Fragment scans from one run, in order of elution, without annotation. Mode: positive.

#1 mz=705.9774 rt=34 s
[661.9666,5%]; [646.0172,7%]; [645.0057,12%]; [644.0121,100%]; [637.9707,4%]; [622.0391,4%]; [621.9418,6%]; [602.0245,16%]; [599.0427,4%]; [582.0087,4%]; [545.8295,6%]; [538.0027,5%]; [463.8239,4%]; [436.8669,4%]; [311.9546,5%]; [286.8942,4%]; [285.9539,6%]; [268.9160,4%]; [227.9288,7%]; [86.9091,5%]; [84.9587,4%]; [83.0178,6%]

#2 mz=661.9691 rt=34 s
[659.9848,100%]; [643.9448,5%]; [643.9072,6%]; [638.0069,5%]; [622.0936,6%]; [622.0298,12%]; [602.0167,5%]; [551.7279,5%]; [544.9084,6%]; [525.1814,5%]; [453.7625,8%]; [444.7713,5%]; [394.8844,6%]; [392.9578,7%]; [371.0433,5%]; [274.8339,6%]; [172.9518,10%]

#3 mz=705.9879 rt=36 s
[684.0022,5%]; [646.0200,4%]; [645.0179,7%]; [644.0121,100%]; [643.9506,8%]; [603.0222,9%]; [602.0175,16%]; [601.9614,4%]; [585.1237,4%]; [577.6523,4%]; [537.9880,4%]; [481.7311,4%]; [455.9891,4%]; [433.9847,4%]; [424.9431,4%]; [400.2259,5%]; [287.9524,4%]; [185.9478,4%]; [143.0524,4%]; [88.0739,5%]; [85.0759,5%]; [84.9599,4%]

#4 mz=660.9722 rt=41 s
[627.9062,100%]; [555.8036,60%]; [555.1281,65%]; [552.0095,58%]; [537.3799,75%]; [536.7845,43%]; [514.1992,40%]; [511.1552,48%]; [265.9798,45%]; [248.9175,48%]; [245.9438,58%]; [191.9588,73%]

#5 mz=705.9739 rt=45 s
[685.9139,5%]; [661.8160,3%]; [648.7116,4%]; [645.0253,18%]; [644.9559,4%]; [644.0928,5%]; [644.0122,100%]; [643.8550,6%]; [603.0309,7%]; [602.0427,14%]; [599.6898,3%]; [570.7471,3%]; [538.0110,4%]; [517.9933,4%]; [497.9831,4%]; [448.7943,4%]; [435.9944,4%]; [373.9785,7%]; [290.9286,5%]; [254.9281,4%]; [248.9859,6%]; [84.9130,3%]

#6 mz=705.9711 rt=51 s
[690.7352,13%]; [685.0328,7%]; [657.9844,7%]; [653.6890,8%]; [650.5062,8%]; [645.9915,7%]; [645.0100,11%]; [644.0075,100%]; [603.0135,11%]; [602.0147,38%]; [568.2829,8%]; [455.9801,7%]; [439.2121,7%]; [435.9831,11%]; [411.0678,8%]; [393.9663,6%]; [337.8358,8%]; [332.9448,8%]; [311.9481,7%]; [288.9428,9%]; [86.0946,9%]; [84.0792,8%]

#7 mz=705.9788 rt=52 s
[705.9827,25%]; [685.9612,5%]; [677.9391,4%]; [675.9138,4%]; [666.8344,4%]; [665.7532,4%]; [648.9766,5%]; [648.5814,4%]; [644.0118,100%]; [637.9894,10%]; [637.7275,4%]; [630.7964,4%]; [622.0142,4%]; [602.0061,11%]; [557.9656,6%]; [552.7828,5%]; [513.8087,4%]; [425.0340,3%]; [351.9607,5%]; [330.7754,3%]; [258.8737,4%]; [88.1177,8%]

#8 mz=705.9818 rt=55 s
[705.9749,70%]; [669.7513,6%]; [646.0009,9%]; [645.9758,7%]; [645.0106,12%]; [644.0034,100%]; [643.9388,13%]; [624.6995,6%]; [623.1399,8%]; [603.0213,9%]; [602.0189,23%]; [593.9720,6%]; [583.0183,6%]; [582.0298,13%]; [581.9760,8%]; [564.0035,7%]; [562.0018,12%]; [537.9927,8%]; [369.4316,7%]; [368.3392,7%]; [86.0829,7%]; [83.0191,9%]

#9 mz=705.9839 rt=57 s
[705.9769,26%]; [688.0101,5%]; [648.6431,5%]; [645.0219,28%]; [644.9498,6%]; [644.0096,100%]; [641.9837,9%]; [625.7855,6%]; [622.0385,21%]; [603.0450,8%]; [602.0131,8%]; [563.0134,10%]; [541.9911,7%]; [517.9914,14%]; [444.7980,5%]; [337.2921,6%]; [335.8909,7%]; [288.9910,7%]; [279.1130,6%]; [206.9552,8%]; [120.9778,7%]; [86.0986,8%]

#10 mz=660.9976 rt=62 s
[645.0471,63%]; [644.0120,84%]; [617.0731,56%]; [579.7678,78%]; [533.7608,72%]; [516.8908,63%]; [512.0116,53%]; [453.8729,63%]; [450.8720,94%]; [388.9441,72%]; [357.2047,100%]; [287.9451,66%]

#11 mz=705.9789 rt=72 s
[705.9821,28%]; [663.0723,4%]; [646.0100,7%]; [644.9938,12%]; [644.0110,100%]; [618.7448,4%]; [602.0115,9%]; [582.0189,3%]; [577.8947,4%]; [568.4089,5%]; [566.8685,3%]; [538.0165,5%]; [517.9982,5%]; [500.0090,4%]; [478.0041,4%]; [384.8545,6%]; [350.9396,9%]; [331.9449,7%]; [300.9002,3%]; [247.9312,5%]; [225.9283,5%]; [84.0815,7%]

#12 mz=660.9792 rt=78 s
[660.9867,100%]; [627.5414,71%]; [606.7260,74%]; [597.3727,47%]; [588.9254,71%]; [582.0056,91%]; [575.8543,68%]; [539.7487,68%]; [528.8846,79%]; [524.7494,74%]; [513.8851,74%]; [466.7971,68%]; [377.8806,71%]; [242.8660,62%]

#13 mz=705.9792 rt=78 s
[705.9790,39%]; [702.0214,7%]; [657.9902,6%]; [646.0170,14%]; [645.0082,19%]; [644.0148,100%]; [643.9449,29%]; [634.7104,12%]; [604.0179,10%]; [602.0267,29%]; [593.8448,10%]; [540.0019,7%]; [535.9315,8%]; [411.8708,11%]; [380.9142,10%]; [363.7571,9%]; [330.9959,13%]; [326.7775,8%]; [290.0031,8%]; [191.9631,12%]; [151.9429,10%]; [88.1131,8%]

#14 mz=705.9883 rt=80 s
[705.9788,36%]; [691.6658,4%]; [677.7561,5%]; [646.0082,8%]; [644.9968,10%]; [644.7185,4%]; [644.0135,100%]; [643.9023,6%]; [643.8625,6%]; [622.0238,4%]; [602.0135,13%]; [577.9858,4%]; [565.9368,4%]; [537.8036,6%]; [410.8297,4%]; [397.8090,4%]; [393.9608,4%]; [348.8795,4%]; [333.9505,6%]; [310.9318,7%]; [308.9596,4%]; [272.9300,5%]

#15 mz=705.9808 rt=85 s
[678.0079,6%]; [671.2017,8%]; [664.7643,6%]; [657.9798,5%]; [644.0087,100%]; [612.6697,6%]; [602.0729,9%]; [602.0272,12%]; [599.8600,6%]; [502.7263,6%]; [489.9460,6%]; [484.7707,5%]; [472.8428,7%]; [434.6519,7%]; [432.1454,6%]; [420.6964,6%]; [395.8852,6%]; [324.9417,7%]; [286.9291,5%]; [279.0018,7%]; [248.9786,9%]; [86.0990,7%]

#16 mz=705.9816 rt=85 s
[705.9795,46%]; [685.9880,6%]; [672.8897,8%]; [648.5712,8%]; [645.0673,6%]; [645.0154,19%]; [644.0087,100%]; [643.9088,5%]; [631.9792,5%]; [625.9127,7%]; [625.8628,6%]; [625.4489,6%]; [603.0198,8%]; [602.0212,8%]; [477.9864,5%]; [396.9639,5%]; [373.9735,5%]; [296.9227,7%]; [290.9339,6%]; [224.9845,8%]; [102.9771,8%]; [80.9481,8%]

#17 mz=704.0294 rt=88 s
[666.6709,7%]; [665.9350,5%]; [644.0113,100%]; [626.6664,8%]; [603.0148,11%]; [602.0305,26%]; [601.9790,11%]; [567.6653,6%]; [558.1851,7%]; [528.6600,5%]; [517.9835,8%]; [496.7889,6%]; [457.9979,7%]; [450.6574,6%]; [435.9800,6%]; [412.9723,5%]; [393.9852,10%]; [358.2009,8%]; [328.8241,5%]; [248.9831,6%]; [182.9709,7%]; [80.9490,8%]

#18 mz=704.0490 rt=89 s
[655.6172,6%]; [651.8665,7%]; [645.0063,6%]; [644.0115,100%]; [643.9472,8%]; [637.9683,6%]; [622.0364,8%]; [615.7215,6%]; [602.0435,6%]; [602.0081,7%]; [596.7300,6%]; [563.0036,7%]; [532.9057,8%]; [452.8239,7%]; [451.8787,7%]; [434.8907,8%]; [418.7456,6%]; [415.9771,9%]; [410.0491,8%]; [373.9492,7%]; [277.0078,7%]; [261.9442,6%]

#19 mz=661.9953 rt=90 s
[659.9871,100%]; [637.9630,8%]; [623.0679,11%]; [622.0079,8%]; [611.6716,8%]; [602.8126,8%]; [577.0182,9%]; [563.0577,9%]; [559.7661,6%]; [557.8060,6%]; [557.6765,8%]; [544.8173,11%]; [544.2529,14%]; [540.0079,6%]; [509.7822,6%]; [480.0485,8%]; [419.8419,6%]; [393.9761,6%]; [146.0255,8%]; [136.0024,6%]

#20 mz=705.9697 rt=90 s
[705.9791,41%]; [698.8583,16%]; [689.9998,13%]; [685.9603,10%]; [647.0176,11%]; [645.0108,13%]; [644.0179,100%]; [623.0251,9%]; [602.0420,29%]; [601.7666,7%]; [598.9500,12%]; [571.9787,8%]; [520.9871,7%]; [501.9815,10%]; [482.8788,9%]; [441.7028,7%]; [393.9764,7%]; [390.7890,7%]; [311.9521,7%]; [245.9298,10%]; [186.0087,11%]; [89.1075,12%]

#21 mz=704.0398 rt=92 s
[659.8839,7%]; [645.0113,22%]; [644.0117,100%]; [643.9698,12%]; [643.9168,7%]; [638.9843,6%]; [631.1050,6%]; [615.7572,8%]; [584.8114,6%]; [550.7999,8%]; [531.9578,8%]; [515.9106,7%]; [468.8322,11%]; [438.8668,8%]; [421.1731,8%]; [392.8192,6%]; [366.9467,8%]; [341.9045,6%]; [338.9027,10%]; [225.0389,6%]; [84.0771,6%]; [80.9452,11%]

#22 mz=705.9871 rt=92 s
[705.9834,37%]; [657.9805,4%]; [645.9208,5%]; [645.0234,11%]; [644.0110,100%]; [642.5229,5%]; [622.7081,4%]; [603.0198,9%]; [602.0354,10%]; [575.0048,5%]; [565.8846,8%]; [504.4288,5%]; [502.0959,7%]; [413.9648,6%]; [351.9503,6%]; [316.8245,5%]; [309.9373,6%]; [287.9465,6%]; [257.1396,4%]; [246.9184,6%]; [84.9121,6%]; [82.9389,8%]

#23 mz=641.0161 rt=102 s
[639.2682,55%]; [602.0421,69%]; [601.4669,52%]; [597.0708,60%]; [593.3015,45%]; [582.0128,76%]; [581.5959,83%]; [577.9885,81%]; [575.9800,45%]; [562.9004,52%]; [561.9991,67%]; [540.0016,100%]; [524.0302,50%]; [505.9073,43%]; [482.9886,43%]; [481.9870,50%]; [449.7254,50%]; [439.9979,52%]; [382.0003,45%]; [348.6924,79%]; [334.8877,43%]; [317.0521,60%]

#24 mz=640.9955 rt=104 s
[622.0349,45%]; [604.0294,43%]; [601.9922,45%]; [599.6703,53%]; [546.0740,57%]; [524.7495,47%]; [517.9905,60%]; [487.8040,55%]; [484.5770,68%]; [483.4663,51%]; [454.2366,77%]; [441.8043,47%]; [432.0003,51%]; [422.8980,53%]; [409.9488,49%]; [399.0728,51%]; [395.9645,89%]; [254.8564,53%]; [247.9266,100%]; [244.9947,72%]; [188.0038,66%]; [175.0313,64%]

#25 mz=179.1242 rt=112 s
[179.1255,86%]; [150.0119,21%]; [137.9665,25%]; [126.9955,26%]; [121.0647,26%]; [119.0503,100%]; [100.9940,43%]; [97.9688,20%]; [91.0541,20%]; [84.9632,45%]

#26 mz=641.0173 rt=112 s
[641.0120,43%]; [636.3907,26%]; [636.1738,27%]; [622.0294,38%]; [606.9435,23%]; [602.0189,100%]; [579.9292,24%]; [579.2427,32%]; [542.0082,28%]; [532.9150,26%]; [507.0029,35%]; [504.8044,24%]; [502.8623,26%]; [480.9949,24%]; [477.9875,24%]; [470.7809,31%]; [381.1310,31%]; [337.2244,41%]; [307.9662,36%]; [245.9722,49%]

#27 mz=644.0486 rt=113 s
[641.0060,100%]; [637.9911,25%]; [613.1038,26%]; [609.0429,19%]; [603.9419,20%]; [597.9627,23%]; [552.8987,28%]; [450.9607,30%]; [440.8996,22%]; [438.9417,22%]; [432.8539,20%]; [312.0258,35%]; [267.8010,35%]; [253.8968,36%]; [216.0633,25%]

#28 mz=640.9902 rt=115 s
[619.9924,59%]; [602.0169,100%]; [601.7899,77%]; [599.9521,28%]; [598.9324,46%]; [597.1680,31%]; [580.9885,49%]; [580.1199,43%]; [561.9995,52%]; [550.2000,48%]; [538.0051,39%]; [479.9819,36%]; [457.2051,34%]; [405.0595,46%]; [393.1904,28%]; [373.9702,30%]; [371.9698,56%]; [355.9591,34%]; [331.9595,44%]; [311.9412,39%]; [268.9298,30%]; [183.9509,41%]

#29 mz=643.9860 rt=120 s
[642.0148,22%]; [641.5003,26%]; [641.1852,23%]; [640.9995,100%]; [640.9579,16%]; [613.9254,17%]; [602.0194,82%]; [595.1091,23%]; [586.8713,16%]; [563.8182,17%]; [513.9239,27%]; [455.9948,42%]; [362.8291,26%]; [348.8380,20%]; [331.2163,17%]; [328.9015,23%]; [307.0088,26%]; [268.9275,24%]; [252.9309,17%]; [246.9165,15%]; [212.9750,18%]; [186.9222,23%]

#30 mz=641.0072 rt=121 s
[641.0011,100%]; [613.3115,19%]; [603.0657,28%]; [602.0251,48%]; [597.9622,17%]; [582.0161,28%]; [574.0760,17%]; [569.8642,20%]; [563.9756,16%]; [546.6253,19%]; [545.0714,17%]; [542.0109,37%]; [496.9754,22%]; [475.3829,25%]; [449.9008,17%]; [439.2670,16%]; [404.8620,18%]; [351.9601,16%]; [296.9346,19%]; [289.9332,15%]; [234.9832,22%]; [208.9577,25%]

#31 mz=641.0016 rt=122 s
[640.9935,75%]; [634.8478,25%]; [622.0285,30%]; [603.0318,45%]; [602.0240,100%]; [563.0085,27%]; [493.7954,36%]; [486.1199,34%]; [471.9607,31%]; [464.0284,36%]; [462.6623,24%]; [391.9764,40%]; [376.0143,28%]; [338.8320,29%]; [303.9919,34%]; [248.8763,25%]; [247.9335,58%]; [246.8506,39%]; [245.9416,29%]; [210.9203,30%]; [185.9521,42%]; [83.0212,33%]

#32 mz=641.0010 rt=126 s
[641.0091,100%]; [602.0318,41%]; [585.1788,23%]; [574.4077,29%]; [562.0511,31%]; [539.9561,22%]; [534.8570,32%]; [503.8435,27%]; [494.9093,20%]; [475.9916,24%]; [453.9884,34%]; [420.7869,25%]; [393.9793,25%]; [370.8766,27%]; [351.9695,33%]; [341.9019,21%]; [322.8522,21%]; [294.8468,36%]; [293.0449,21%]; [243.9409,27%]; [206.9784,21%]; [176.9581,26%]

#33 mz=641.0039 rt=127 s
[641.0036,100%]; [622.0298,50%]; [620.7317,73%]; [605.4818,54%]; [602.0266,92%]; [582.0067,48%]; [578.9016,31%]; [574.7378,46%]; [571.1179,42%]; [553.5084,94%]; [519.0128,56%]; [485.0540,33%]; [402.9830,37%]; [395.9804,46%]; [392.8546,60%]; [383.1020,42%]; [381.8446,44%]; [353.1256,50%]; [323.0688,52%]; [206.9305,31%]

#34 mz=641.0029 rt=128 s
[641.0021,100%]; [637.9623,15%]; [621.9521,21%]; [619.9622,16%]; [609.8168,17%]; [603.0333,17%]; [602.0305,83%]; [581.5178,47%]; [565.1019,15%]; [539.8835,15%]; [504.7399,14%]; [465.1042,19%]; [453.9073,20%]; [453.2163,20%]; [450.8373,13%]; [413.9872,15%]; [409.7476,21%]; [370.9552,25%]; [362.9156,17%]; [320.9243,15%]; [295.0668,30%]

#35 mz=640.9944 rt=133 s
[641.0027,29%]; [617.6971,35%]; [602.0323,100%]; [601.1442,33%]; [599.8063,23%]; [591.7984,29%]; [574.5073,39%]; [519.9846,29%]; [489.9152,37%]; [481.0527,58%]; [463.9073,27%]; [460.5041,32%]; [458.9780,35%]; [455.9895,24%]; [440.8234,33%]; [397.8750,28%]; [371.9778,22%]; [370.9504,34%]; [309.9780,38%]; [247.9406,29%]; [246.9272,32%]; [177.0853,37%]

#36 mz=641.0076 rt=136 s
[634.6122,18%]; [629.7893,18%]; [605.2043,23%]; [603.0307,49%]; [602.0176,100%]; [599.9421,18%]; [570.8674,22%]; [562.0061,25%]; [551.0942,31%]; [539.2400,24%]; [532.9656,33%]; [514.2398,22%]; [506.9043,22%]; [499.9271,23%]; [454.7421,22%]; [329.9645,20%]; [308.8890,25%]; [295.1017,27%]; [290.9347,26%]; [282.9179,20%]; [269.9375,27%]; [204.1486,26%]

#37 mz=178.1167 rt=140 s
[150.0179,100%]; [122.0196,25%]; [119.0479,74%]; [119.0181,44%]; [117.9362,35%]

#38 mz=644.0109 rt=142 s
[644.0118,100%]; [641.0024,32%]; [636.4673,4%]; [623.0376,3%]; [602.0235,5%]; [570.9788,3%]; [540.0135,5%]; [500.0036,3%]; [462.0222,3%]; [457.9705,4%]; [455.9828,6%]; [454.0017,4%]; [452.7753,3%]; [399.9572,3%]; [387.1556,4%]; [375.7546,4%]; [352.7968,3%]; [313.9688,4%]; [302.9189,4%]; [284.0114,3%]; [247.9064,4%]; [228.9816,4%]

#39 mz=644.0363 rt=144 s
[642.2257,17%]; [641.0028,80%]; [640.9271,17%]; [618.7576,18%]; [603.0159,16%]; [602.0208,100%]; [601.9382,24%]; [595.9131,16%]; [544.6751,16%]; [524.1923,16%]; [517.2791,19%]; [506.7074,15%]; [453.9929,19%]; [439.9302,20%]; [414.8782,22%]; [325.8728,28%]; [286.9476,25%]; [272.8594,18%]; [270.9398,16%]; [248.9470,16%]; [245.9315,18%]; [155.9879,20%]

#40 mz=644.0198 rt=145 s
[642.0145,25%]; [641.0040,27%]; [640.9454,31%]; [604.0319,22%]; [602.0183,100%]; [601.9582,24%]; [564.7408,23%]; [562.0050,27%]; [559.3974,21%]; [522.7234,24%]; [522.0009,22%]; [510.8582,20%]; [474.0461,22%]; [467.9346,31%]; [386.8203,27%]; [381.0034,47%]; [352.9360,39%]; [326.8651,21%]; [292.9276,23%]; [290.8306,23%]; [268.9285,21%]; [265.9411,22%]

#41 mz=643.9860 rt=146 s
[641.5533,33%]; [641.4832,21%]; [641.0087,39%]; [603.0228,44%]; [602.0252,100%]; [601.9418,25%]; [563.9801,33%]; [544.8463,23%]; [522.9243,24%]; [478.0046,21%]; [454.9356,23%]; [430.8447,36%]; [385.1452,31%]; [381.0175,30%]; [336.3408,25%]; [307.9539,23%]; [301.0215,34%]; [298.9051,33%]; [290.9365,24%]; [272.9728,30%]; [247.9366,31%]; [244.8177,21%]

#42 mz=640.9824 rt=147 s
[637.9611,30%]; [622.7720,30%]; [603.3265,45%]; [602.0200,100%]; [589.8203,45%]; [583.0048,45%]; [562.0000,30%]; [545.8429,52%]; [533.3215,45%]; [520.0086,32%]; [518.0093,36%]; [490.0460,43%]; [375.9217,50%]; [339.0900,43%]; [334.8657,29%]; [331.9539,39%]; [322.1844,29%]; [295.0426,46%]; [283.1563,61%]; [245.0952,32%]; [232.9260,48%]

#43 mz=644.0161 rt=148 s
[644.0168,100%]; [642.0198,3%]; [641.0032,21%]; [635.8385,4%]; [627.0352,3%]; [612.8572,3%]; [602.0253,6%]; [595.3140,3%]; [582.0145,4%]; [557.7720,3%]; [533.7942,3%]; [528.9310,5%]; [509.7400,4%]; [492.9745,3%]; [459.9695,4%]; [455.9769,3%]; [425.7605,2%]; [397.9607,4%]; [334.0091,4%]; [297.9770,4%]; [248.9128,4%]; [87.9859,2%]

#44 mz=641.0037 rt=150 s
[641.0021,100%]; [625.7228,16%]; [619.9517,13%]; [603.0449,20%]; [602.0286,95%]; [586.8934,19%]; [573.6863,18%]; [506.9910,20%]; [501.9948,19%]; [499.8826,13%]; [463.8659,19%]; [426.8876,23%]; [426.8275,34%]; [407.1247,20%]; [353.9624,15%]; [326.8893,27%]; [291.9802,13%]; [267.1311,18%]; [236.9732,14%]; [205.9619,20%]; [149.0242,20%]; [83.0234,28%]

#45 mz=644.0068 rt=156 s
[644.0106,100%]; [642.0347,4%]; [641.0035,17%]; [603.0488,3%]; [602.0193,2%]; [597.0984,3%]; [579.9903,2%]; [558.0126,3%]; [550.9709,2%]; [544.9861,2%]; [518.8706,4%]; [509.7561,3%]; [456.9883,3%]; [448.7784,3%]; [442.8666,3%]; [328.9969,2%]; [311.9480,4%]; [272.9284,2%]; [250.0033,2%]; [237.0110,4%]; [210.9576,4%]; [175.0311,2%]

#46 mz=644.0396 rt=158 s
[641.5004,36%]; [641.2749,16%]; [640.9984,100%]; [622.0014,16%]; [604.0234,18%]; [601.9963,15%]; [601.4598,18%]; [590.8824,21%]; [586.8756,25%]; [582.9511,24%]; [570.7407,18%]; [554.8730,21%]; [523.9907,15%]; [522.9918,17%]; [493.9295,29%]; [485.7441,18%]; [410.8940,18%]; [375.1385,14%]; [351.8666,17%]; [321.1967,18%]; [200.0034,28%]; [165.9407,17%]

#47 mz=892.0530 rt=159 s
[662.0040,3%]; [624.0276,4%]; [623.0374,18%]; [622.0296,100%]; [540.0052,4%]; [476.0186,2%]; [475.9637,2%]; [460.9315,2%]; [412.9280,2%]; [393.9671,4%]; [352.9388,3%]; [289.9521,3%]; [273.0345,3%]; [272.0306,9%]; [271.0341,56%]; [270.9630,4%]; [266.9410,2%]; [248.9122,2%]; [156.0123,13%]

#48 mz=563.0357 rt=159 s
[529.7454,3%]; [493.0067,3%]; [489.3449,2%]; [460.5349,3%]; [348.0294,2%]; [345.0009,2%]; [334.0435,2%]; [315.0156,2%]; [311.0070,3%]; [295.0105,15%]; [294.0177,13%]; [293.0137,100%]; [292.9266,6%]; [289.0754,3%]; [271.0276,8%]; [213.9803,2%]; [187.1163,3%]; [135.0332,3%]; [111.1407,2%]

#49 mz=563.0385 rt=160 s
[362.9996,2%]; [345.0008,2%]; [314.9973,2%]; [312.0376,3%]; [312.0048,3%]; [311.0244,4%]; [295.1503,2%]; [295.0099,11%]; [294.0139,15%]; [293.0128,100%]; [271.0307,3%]

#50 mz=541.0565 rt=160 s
[273.0319,14%]; [272.0318,11%]; [271.0316,100%]; [157.0132,3%]; [156.0119,54%]; [116.0289,3%]; [108.0444,2%]

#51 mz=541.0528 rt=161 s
[293.0119,2%]; [273.0297,11%]; [272.0326,15%]; [271.0316,100%]; [157.0157,3%]; [156.0110,49%]; [108.0429,2%]

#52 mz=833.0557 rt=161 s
[747.3608,2%]; [692.9118,2%]; [627.4775,2%]; [597.0062,4%]; [582.9769,3%]; [565.0367,4%]; [563.0421,13%]; [540.4488,2%]; [498.2831,2%]; [480.2457,3%]; [454.7964,2%]; [375.9558,2%]; [335.9907,2%]; [313.0440,3%]; [312.0244,3%]; [311.0134,3%]; [297.0156,2%]; [295.0139,6%]; [294.0190,12%]; [293.0148,100%]; [271.0332,4%]; [217.0780,3%]

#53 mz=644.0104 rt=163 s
[644.0094,100%]; [642.4978,4%]; [641.5291,4%]; [641.2491,4%]; [640.9961,22%]; [622.0276,5%]; [620.6552,4%]; [603.0255,4%]; [602.0289,7%]; [582.0211,3%]; [566.2237,3%]; [562.0217,3%]; [544.9446,4%]; [538.0060,3%]; [502.9529,3%]; [486.7575,3%]; [456.0648,4%]; [355.0184,4%]; [269.9306,3%]; [245.0260,4%]; [165.9435,3%]; [115.9587,4%]

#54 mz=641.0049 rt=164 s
[641.0004,100%]; [639.1345,39%]; [601.0562,37%]; [582.0054,98%]; [580.9127,47%]; [579.2558,57%]; [577.3041,63%]; [574.0160,41%]; [519.3806,33%]; [500.9543,49%]; [498.0075,39%]; [469.8569,33%]; [460.8714,41%]; [455.0062,37%]; [416.9837,47%]; [382.8309,37%]; [381.7643,41%]; [344.1862,37%]; [340.8756,35%]; [324.9344,43%]; [298.7055,55%]; [277.9956,63%]

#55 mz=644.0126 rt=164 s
[644.0142,100%]; [642.0056,5%]; [641.0052,28%]; [627.3836,5%]; [596.9156,4%]; [508.8737,4%]; [478.8662,4%]; [476.9489,3%]; [476.0046,4%]; [427.1381,4%]; [415.8346,4%]; [343.0312,4%]; [338.8586,4%]; [328.9523,3%]; [290.9914,5%]; [289.9418,4%]; [284.1758,3%]; [270.9239,3%]; [250.0012,4%]; [227.9919,5%]; [192.8924,4%]; [189.0158,5%]

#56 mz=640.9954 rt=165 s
[640.9990,100%]; [602.0272,92%]; [601.2456,48%]; [587.9262,40%]; [583.1357,63%]; [582.0186,40%]; [575.8159,48%]; [554.0162,42%]; [535.8082,42%]; [525.9212,65%]; [520.7715,44%]; [519.0125,48%]; [483.9570,48%]; [473.1519,46%]; [452.8737,56%]; [414.9513,54%]; [385.2289,54%]; [319.9309,44%]; [299.0306,69%]; [268.9849,48%]; [256.9981,38%]; [227.1210,42%]

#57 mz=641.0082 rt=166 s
[622.0545,34%]; [619.7307,21%]; [602.0193,100%]; [557.7104,27%]; [542.1251,22%]; [539.9428,18%]; [537.9930,22%]; [534.8769,23%]; [528.9746,18%]; [519.9995,22%]; [459.0580,21%]; [456.9212,28%]; [357.9617,25%]; [338.8529,23%]; [329.8958,17%]; [292.9443,18%]; [284.8213,18%]; [279.9474,19%]; [270.8798,18%]; [268.8708,30%]; [266.9377,29%]; [206.9694,20%]

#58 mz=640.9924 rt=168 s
[641.0015,100%]; [637.9974,23%]; [602.0043,23%]; [582.0145,13%]; [519.9839,14%]; [518.8827,11%]; [518.0110,21%]; [516.8425,13%]; [510.9674,18%]; [410.9180,11%]; [410.8833,14%]; [394.9387,12%]; [378.9412,16%]; [337.2076,13%]; [322.9949,16%]; [310.9684,16%]; [309.1711,12%]; [270.0049,21%]; [269.8996,15%]; [267.9448,17%]; [257.9237,15%]; [184.9646,14%]

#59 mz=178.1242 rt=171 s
[178.1228,100%]; [150.9988,11%]; [150.0192,11%]; [146.9610,13%]; [136.0505,13%]; [120.0533,12%]; [119.0479,5%]; [115.0139,9%]; [110.0645,13%]; [107.0011,9%]; [84.9592,12%]; [82.9436,5%]

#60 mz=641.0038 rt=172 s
[640.9988,96%]; [639.0726,41%]; [615.8834,43%]; [612.9813,52%]; [603.0342,46%]; [602.0182,46%]; [563.6960,46%]; [517.9924,43%]; [517.9542,52%]; [479.8871,54%]; [455.9828,65%]; [435.9898,52%]; [395.1181,85%]; [382.2935,46%]; [365.8781,80%]; [361.9215,39%]; [324.0186,43%]; [315.9671,46%]; [280.1982,100%]; [272.9374,61%]; [226.9536,48%]; [178.9813,43%]

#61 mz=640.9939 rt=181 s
[629.8212,47%]; [613.3427,55%]; [602.0234,100%]; [589.9172,47%]; [582.9651,43%]; [577.3398,45%]; [576.8952,63%]; [561.0991,53%]; [559.1299,86%]; [542.0128,49%]; [538.8298,43%]; [530.9697,63%]; [525.9967,51%]; [498.0144,51%]; [446.7992,59%]; [446.3174,65%]; [423.0749,43%]; [368.8541,69%]; [315.0693,73%]; [293.0609,45%]; [290.9727,51%]; [183.0267,43%]

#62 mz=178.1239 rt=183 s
[178.1218,100%]; [155.9722,5%]; [151.0245,13%]; [150.9662,6%]; [147.9561,7%]; [124.9999,8%]; [121.0307,6%]; [119.0513,40%]; [114.9703,6%]

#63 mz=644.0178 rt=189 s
[644.0110,100%]; [642.3154,7%]; [641.4872,5%]; [641.3191,6%]; [641.0056,15%]; [602.0289,22%]; [562.0184,9%]; [533.5889,8%]; [519.9798,5%]; [506.8057,5%]; [446.5244,8%]; [413.2560,6%]; [397.9283,5%]; [375.9601,6%]; [370.8138,5%]; [362.9789,12%]; [311.9466,5%]; [237.0397,5%]; [234.8946,6%]; [226.9173,5%]; [170.9609,5%]; [118.9998,9%]

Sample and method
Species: Homo sapiens
MS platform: maXis
Study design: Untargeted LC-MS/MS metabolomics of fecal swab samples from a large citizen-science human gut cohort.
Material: feces
Extract: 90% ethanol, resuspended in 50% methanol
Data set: AmericanGut3K dataset
